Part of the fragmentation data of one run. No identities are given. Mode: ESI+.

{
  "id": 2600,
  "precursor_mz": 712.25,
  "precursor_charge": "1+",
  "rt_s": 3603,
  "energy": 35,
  "MZ": [543.48, 542.35, 527.47, 526.36, 446.28],
  "h": [168, 999, 64, 331, 40]
}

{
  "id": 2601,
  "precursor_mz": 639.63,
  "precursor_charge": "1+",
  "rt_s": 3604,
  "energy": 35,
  "MZ": [623.46, 622.41, 621.23, 582.47, 567.33, 554.86, 387.23, 370.81, 328.69, 311.26],
  "h": [514, 488, 999, 782, 446, 527, 724, 676, 453, 959]
}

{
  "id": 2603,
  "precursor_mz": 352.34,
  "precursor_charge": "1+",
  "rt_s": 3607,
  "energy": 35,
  "MZ": [329.10, 328.43, 311.28, 310.65, 282.24, 127.09],
  "h": [462, 200, 999, 137, 47, 50]
}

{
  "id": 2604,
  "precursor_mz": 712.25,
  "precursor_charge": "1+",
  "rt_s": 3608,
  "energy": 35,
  "MZ": [543.43, 542.33, 527.35, 526.35, 356.30],
  "h": [179, 999, 52, 356, 42]
}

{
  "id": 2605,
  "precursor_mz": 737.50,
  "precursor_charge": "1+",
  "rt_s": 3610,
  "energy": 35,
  "MZ": [737.79, 680.61, 679.61, 661.66, 657.42, 604.76, 603.55, 545.64, 487.53, 389.23],
  "h": [516, 517, 999, 685, 746, 596, 936, 667, 684, 446]
}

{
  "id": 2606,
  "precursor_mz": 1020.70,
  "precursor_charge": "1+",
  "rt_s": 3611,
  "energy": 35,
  "MZ": [985.30, 976.09, 965.53, 901.89, 901.02, 860.16, 799.90, 704.43, 523.37, 449.46],
  "h": [248, 999, 188, 199, 156, 527, 156, 414, 278, 165]
}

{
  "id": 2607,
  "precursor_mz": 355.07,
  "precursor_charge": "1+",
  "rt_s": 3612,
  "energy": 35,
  "MZ": [337.13, 313.26, 284.87, 267.01],
  "h": [80, 65, 174, 999]
}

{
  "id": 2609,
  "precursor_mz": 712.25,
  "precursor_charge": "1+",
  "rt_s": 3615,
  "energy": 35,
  "MZ": [543.48, 542.41, 541.35, 527.39, 526.39],
  "h": [218, 999, 57, 46, 355]
}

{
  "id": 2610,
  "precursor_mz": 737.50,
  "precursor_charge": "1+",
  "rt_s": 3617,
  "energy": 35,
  "MZ": [720.49, 719.35, 696.35, 661.60, 620.52, 603.71, 561.74, 546.47, 503.66, 447.22],
  "h": [385, 999, 191, 560, 191, 407, 265, 300, 302, 380]
}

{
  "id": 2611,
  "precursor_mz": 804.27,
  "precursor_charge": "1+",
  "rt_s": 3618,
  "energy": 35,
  "MZ": [635.38, 634.39, 633.59, 632.43, 619.40, 618.35, 605.50, 604.43, 539.50, 538.47],
  "h": [287, 999, 241, 90, 142, 760, 102, 645, 52, 92]
}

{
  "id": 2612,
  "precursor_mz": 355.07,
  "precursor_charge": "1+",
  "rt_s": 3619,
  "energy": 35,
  "MZ": [339.12, 337.36, 313.17, 285.03, 267.04],
  "h": [64, 81, 49, 201, 999]
}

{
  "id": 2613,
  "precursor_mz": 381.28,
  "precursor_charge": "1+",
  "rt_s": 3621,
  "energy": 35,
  "MZ": [363.16, 358.53, 345.22, 337.19, 335.39, 334.49, 309.50, 267.32, 241.17, 209.28],
  "h": [999, 66, 108, 66, 90, 80, 227, 69, 67, 96]
}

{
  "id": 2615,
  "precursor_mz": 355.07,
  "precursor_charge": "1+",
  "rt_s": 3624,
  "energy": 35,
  "MZ": [339.15, 337.36, 285.00, 266.96],
  "h": [45, 42, 220, 999]
}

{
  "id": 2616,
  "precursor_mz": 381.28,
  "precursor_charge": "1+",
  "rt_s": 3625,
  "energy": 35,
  "MZ": [365.23, 364.20, 363.31, 362.69, 353.13, 347.31, 340.48, 339.05, 335.02, 321.21],
  "h": [226, 435, 999, 298, 309, 240, 279, 228, 376, 267]
}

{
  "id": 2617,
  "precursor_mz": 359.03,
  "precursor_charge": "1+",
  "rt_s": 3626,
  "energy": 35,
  "MZ": [342.21, 341.06, 338.96, 327.08, 312.80, 302.13, 271.06, 270.07, 268.98, 267.99],
  "h": [63, 999, 75, 66, 61, 45, 87, 302, 180, 81]
}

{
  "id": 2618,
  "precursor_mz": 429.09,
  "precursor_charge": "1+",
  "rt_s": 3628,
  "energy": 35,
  "MZ": [411.20, 383.40, 382.30, 369.24, 358.71, 341.14],
  "h": [74, 42, 40, 51, 79, 999]
}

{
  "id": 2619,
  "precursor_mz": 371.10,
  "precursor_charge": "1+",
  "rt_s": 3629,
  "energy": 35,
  "MZ": [355.13],
  "h": [999]
}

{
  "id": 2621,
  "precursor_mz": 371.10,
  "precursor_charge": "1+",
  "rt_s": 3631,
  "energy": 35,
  "MZ": [355.06],
  "h": [999]
}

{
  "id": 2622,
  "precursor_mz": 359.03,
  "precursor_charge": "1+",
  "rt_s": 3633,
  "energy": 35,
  "MZ": [359.01, 341.15, 340.49, 327.12, 317.90, 315.17, 271.01, 270.08, 269.27, 268.12],
  "h": [88, 999, 169, 102, 91, 73, 152, 364, 145, 153]
}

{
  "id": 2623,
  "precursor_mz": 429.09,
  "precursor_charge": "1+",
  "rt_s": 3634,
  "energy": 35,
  "MZ": [411.37, 410.59, 383.37, 358.95, 358.18, 341.00, 318.95],
  "h": [63, 50, 44, 64, 64, 999, 40]
}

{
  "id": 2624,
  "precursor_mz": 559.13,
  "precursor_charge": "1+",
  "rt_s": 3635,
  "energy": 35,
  "MZ": [542.47, 541.57, 540.80, 538.11, 529.13, 516.81, 515.17, 513.17, 512.11, 499.63],
  "h": [351, 863, 999, 340, 461, 619, 349, 498, 297, 549]
}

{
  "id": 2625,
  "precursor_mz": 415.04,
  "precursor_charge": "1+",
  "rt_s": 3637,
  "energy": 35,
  "MZ": [399.10, 397.50, 396.87, 396.23, 395.13, 369.31, 345.04, 344.38, 327.02],
  "h": [57, 79, 46, 70, 42, 104, 53, 48, 999]
}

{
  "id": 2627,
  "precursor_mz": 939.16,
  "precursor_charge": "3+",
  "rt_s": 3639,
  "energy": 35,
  "MZ": [1451.97, 1352.86, 1281.83, 1236.80, 1168.66, 1074.52, 1069.70, 765.47, 669.42, 585.08],
  "h": [543, 433, 380, 999, 536, 416, 378, 387, 562, 447]
}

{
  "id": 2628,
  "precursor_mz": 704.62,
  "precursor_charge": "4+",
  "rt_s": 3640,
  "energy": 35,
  "MZ": [960.28, 890.72, 874.11, 824.79, 768.20, 732.49, 677.02, 641.58, 584.92, 535.48],
  "h": [387, 446, 586, 988, 999, 650, 342, 475, 359, 263]
}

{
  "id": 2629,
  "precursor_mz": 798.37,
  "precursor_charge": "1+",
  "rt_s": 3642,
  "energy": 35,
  "MZ": [781.50, 780.56, 770.62, 669.43],
  "h": [118, 79, 265, 999]
}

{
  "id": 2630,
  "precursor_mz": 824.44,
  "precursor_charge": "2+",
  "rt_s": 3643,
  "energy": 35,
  "MZ": [1403.83, 1402.87, 1236.74, 1135.83, 1006.81, 893.52, 806.78, 765.41, 732.52, 674.26],
  "h": [405, 375, 966, 714, 589, 638, 728, 999, 563, 670]
}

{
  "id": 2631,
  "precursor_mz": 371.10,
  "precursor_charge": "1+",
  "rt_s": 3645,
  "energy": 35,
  "MZ": [355.08, 353.32],
  "h": [999, 48]
}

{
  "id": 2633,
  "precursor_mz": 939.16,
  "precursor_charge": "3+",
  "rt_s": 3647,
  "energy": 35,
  "MZ": [1451.95, 1281.88, 1237.76, 1236.67, 1168.73, 1090.98, 1074.53, 1069.66, 765.47, 669.51],
  "h": [523, 501, 557, 999, 554, 551, 439, 461, 424, 472]
}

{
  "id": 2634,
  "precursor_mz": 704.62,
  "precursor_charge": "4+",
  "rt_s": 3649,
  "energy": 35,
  "MZ": [890.71, 874.08, 824.56, 768.61, 767.96, 732.66, 677.05, 641.47, 585.05, 526.39],
  "h": [618, 680, 672, 422, 969, 999, 771, 673, 487, 325]
}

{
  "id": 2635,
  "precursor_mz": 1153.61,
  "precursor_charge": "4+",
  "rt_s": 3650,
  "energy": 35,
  "MZ": [1335.71, 1324.66, 1299.30, 1242.52, 1237.48, 1224.95, 1186.58, 1083.62, 1038.68, 1037.66],
  "h": [944, 221, 182, 204, 241, 176, 222, 206, 578, 999]
}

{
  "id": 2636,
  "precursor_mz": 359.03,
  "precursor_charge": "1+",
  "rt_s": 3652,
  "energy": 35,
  "MZ": [343.15, 342.32, 341.16, 340.46, 327.12, 317.41, 271.07, 270.11, 269.12, 268.05],
  "h": [51, 75, 999, 132, 102, 57, 49, 207, 191, 65]
}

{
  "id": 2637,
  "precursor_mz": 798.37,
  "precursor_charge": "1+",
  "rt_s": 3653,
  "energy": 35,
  "MZ": [781.34, 780.43, 779.79, 770.59, 726.62, 669.47, 343.27],
  "h": [130, 142, 40, 254, 40, 999, 44]
}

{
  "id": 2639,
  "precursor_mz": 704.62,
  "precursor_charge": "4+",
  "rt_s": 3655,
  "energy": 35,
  "MZ": [891.00, 874.37, 857.69, 824.73, 768.20, 732.49, 677.08, 641.54, 584.87, 535.35],
  "h": [390, 758, 333, 999, 890, 556, 561, 287, 367, 283]
}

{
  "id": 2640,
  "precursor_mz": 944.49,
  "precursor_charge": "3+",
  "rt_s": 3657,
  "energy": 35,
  "MZ": [1451.99, 1352.68, 1245.20, 1169.78, 1168.72, 1091.12, 923.67, 909.12, 897.58, 669.53],
  "h": [107, 79, 87, 74, 83, 112, 999, 107, 70, 89]
}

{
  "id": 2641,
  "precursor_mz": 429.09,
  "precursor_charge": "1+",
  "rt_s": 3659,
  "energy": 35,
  "MZ": [358.74, 341.06, 319.00],
  "h": [102, 999, 53]
}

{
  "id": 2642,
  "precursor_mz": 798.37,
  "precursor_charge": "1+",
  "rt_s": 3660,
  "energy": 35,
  "MZ": [781.50, 780.26, 770.53, 751.97, 738.62, 726.65, 669.47, 597.42],
  "h": [136, 202, 310, 50, 50, 45, 999, 52]
}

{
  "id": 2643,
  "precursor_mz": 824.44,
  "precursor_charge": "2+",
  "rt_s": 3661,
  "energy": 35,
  "MZ": [1135.67, 893.36, 806.98, 806.05, 765.48, 744.49, 732.47, 683.15, 674.59, 654.41],
  "h": [484, 460, 819, 979, 907, 446, 999, 483, 504, 873]
}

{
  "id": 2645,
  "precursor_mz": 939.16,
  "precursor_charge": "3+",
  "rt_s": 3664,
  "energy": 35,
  "MZ": [1451.76, 1352.89, 1281.81, 1237.61, 1236.68, 1168.69, 1090.92, 1074.47, 1069.59, 669.52],
  "h": [486, 610, 594, 709, 999, 788, 669, 523, 578, 684]
}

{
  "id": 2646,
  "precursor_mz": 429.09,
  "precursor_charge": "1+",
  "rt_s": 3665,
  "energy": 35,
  "MZ": [411.13, 358.81, 341.03],
  "h": [41, 91, 999]
}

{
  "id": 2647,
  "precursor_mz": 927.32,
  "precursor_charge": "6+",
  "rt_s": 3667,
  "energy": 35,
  "MZ": [1297.36, 1201.47, 1130.15, 1110.62, 990.99, 911.19, 909.62, 903.92, 858.67, 758.36],
  "h": [517, 779, 648, 866, 570, 600, 999, 612, 602, 554]
}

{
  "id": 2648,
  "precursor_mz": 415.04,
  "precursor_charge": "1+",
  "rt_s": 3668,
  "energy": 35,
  "MZ": [397.18, 396.23, 344.89, 327.07],
  "h": [95, 43, 96, 999]
}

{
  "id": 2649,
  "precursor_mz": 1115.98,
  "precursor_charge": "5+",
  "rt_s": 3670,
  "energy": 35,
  "MZ": [1229.06, 1175.76, 1146.19, 1104.07, 1103.32, 1100.18, 1098.59, 1097.72, 1082.16, 1021.94],
  "h": [804, 878, 515, 708, 999, 763, 589, 673, 993, 636]
}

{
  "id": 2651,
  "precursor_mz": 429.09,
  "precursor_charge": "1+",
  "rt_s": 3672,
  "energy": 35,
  "MZ": [410.58, 358.82, 357.92, 341.09],
  "h": [44, 71, 44, 999]
}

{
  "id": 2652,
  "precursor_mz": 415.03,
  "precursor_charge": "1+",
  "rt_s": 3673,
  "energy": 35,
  "MZ": [399.22, 397.10, 344.86, 326.97],
  "h": [55, 75, 145, 999]
}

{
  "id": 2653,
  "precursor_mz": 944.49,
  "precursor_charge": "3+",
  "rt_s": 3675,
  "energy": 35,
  "MZ": [1453.18, 1353.03, 1343.11, 1091.00, 1082.11, 926.64, 923.60, 909.49, 669.60, 535.57],
  "h": [84, 112, 70, 96, 97, 82, 999, 94, 120, 72]
}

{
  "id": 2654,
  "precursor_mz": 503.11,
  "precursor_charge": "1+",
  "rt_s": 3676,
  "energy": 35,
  "MZ": [485.09, 484.47, 415.12, 341.08, 298.92, 298.11, 281.06, 221.11],
  "h": [127, 114, 267, 138, 41, 55, 999, 89]
}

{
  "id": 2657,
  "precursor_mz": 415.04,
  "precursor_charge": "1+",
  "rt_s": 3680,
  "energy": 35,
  "MZ": [399.06, 397.17, 396.20, 344.81, 327.03],
  "h": [46, 48, 56, 73, 999]
}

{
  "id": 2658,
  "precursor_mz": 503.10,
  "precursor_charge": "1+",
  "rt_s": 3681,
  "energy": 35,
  "MZ": [484.92, 415.18, 341.12, 298.80, 281.18, 265.10, 221.11],
  "h": [157, 220, 121, 57, 999, 42, 104]
}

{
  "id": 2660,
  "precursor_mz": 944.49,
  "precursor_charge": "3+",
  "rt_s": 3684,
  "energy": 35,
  "MZ": [1235.80, 1169.90, 1069.96, 926.09, 924.50, 923.63, 917.79, 909.23, 669.53, 641.65],
  "h": [78, 91, 75, 67, 91, 999, 111, 103, 112, 69]
}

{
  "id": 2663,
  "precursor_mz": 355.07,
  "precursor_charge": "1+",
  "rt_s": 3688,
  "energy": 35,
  "MZ": [284.87, 267.00],
  "h": [165, 999]
}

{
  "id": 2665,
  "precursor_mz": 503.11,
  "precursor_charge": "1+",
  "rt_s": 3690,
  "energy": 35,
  "MZ": [484.98, 444.05, 415.08, 341.06, 298.82, 281.10, 265.12, 221.08],
  "h": [143, 51, 346, 107, 68, 999, 49, 84]
}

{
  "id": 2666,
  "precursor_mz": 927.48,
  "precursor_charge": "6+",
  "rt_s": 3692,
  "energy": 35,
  "MZ": [1192.06, 1155.29, 1039.61, 917.00, 910.91, 909.55, 908.77, 878.81, 861.65, 799.50],
  "h": [999, 633, 957, 884, 707, 751, 942, 784, 606, 636]
}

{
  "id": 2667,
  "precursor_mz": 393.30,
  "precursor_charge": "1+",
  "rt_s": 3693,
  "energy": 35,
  "MZ": [376.04, 375.01, 373.00, 366.23, 365.04, 351.88, 349.00, 347.98, 333.21, 281.18],
  "h": [180, 999, 55, 58, 140, 189, 72, 58, 76, 81]
}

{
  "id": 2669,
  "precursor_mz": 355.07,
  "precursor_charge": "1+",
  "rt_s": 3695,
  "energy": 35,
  "MZ": [339.01, 284.85, 267.06],
  "h": [46, 173, 999]
}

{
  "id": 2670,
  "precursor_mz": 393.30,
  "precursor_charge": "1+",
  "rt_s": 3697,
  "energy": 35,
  "MZ": [392.91, 384.28, 376.08, 374.96, 373.11, 351.91, 349.48, 346.95, 334.09, 281.19],
  "h": [176, 85, 162, 999, 127, 138, 57, 51, 89, 126]
}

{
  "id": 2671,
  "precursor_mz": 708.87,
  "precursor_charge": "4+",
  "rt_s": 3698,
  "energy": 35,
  "MZ": [895.95, 691.08, 690.42, 689.61, 679.35, 677.87, 676.91, 649.82, 649.12, 498.02],
  "h": [623, 959, 999, 579, 374, 500, 467, 805, 647, 325]
}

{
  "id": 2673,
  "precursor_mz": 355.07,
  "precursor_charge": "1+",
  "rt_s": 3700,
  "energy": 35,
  "MZ": [339.13, 337.02, 284.99, 267.01],
  "h": [44, 56, 167, 999]
}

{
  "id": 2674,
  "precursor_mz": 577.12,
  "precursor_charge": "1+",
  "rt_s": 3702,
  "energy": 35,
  "MZ": [558.90, 540.92, 530.83, 518.05, 508.51, 489.06, 415.19, 355.22, 281.18, 221.20],
  "h": [999, 213, 188, 103, 96, 113, 232, 456, 272, 321]
}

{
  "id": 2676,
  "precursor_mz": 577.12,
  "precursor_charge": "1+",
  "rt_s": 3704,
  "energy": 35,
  "MZ": [576.97, 558.89, 556.95, 531.08, 517.64, 415.04, 355.02, 281.09, 267.09, 221.03],
  "h": [180, 999, 165, 285, 301, 501, 558, 364, 223, 340]
}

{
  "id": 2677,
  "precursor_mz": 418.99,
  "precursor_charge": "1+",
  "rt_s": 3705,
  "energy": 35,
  "MZ": [403.06, 401.97, 401.04, 400.29, 372.94, 360.15, 346.63, 331.08, 330.00, 329.09],
  "h": [227, 59, 999, 151, 71, 60, 59, 98, 246, 158]
}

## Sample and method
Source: Homo sapiens
Instrument: Thermo LTQ XL
Preparation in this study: Sweat pooled, frozen, lyophilized; SDS-PAGE in 2 gels (175 ug peptides or 2 ug protein), slices excised, in-gel digested, reversed-phase nanoLC-MS/MS (Easy-Spray PepMap) on LTQ XL.
Material: sweat
Fraction: gel slice K
Treatment: exercise on treadmill
Method: gel loaded with 2ug_Protein
Dataset: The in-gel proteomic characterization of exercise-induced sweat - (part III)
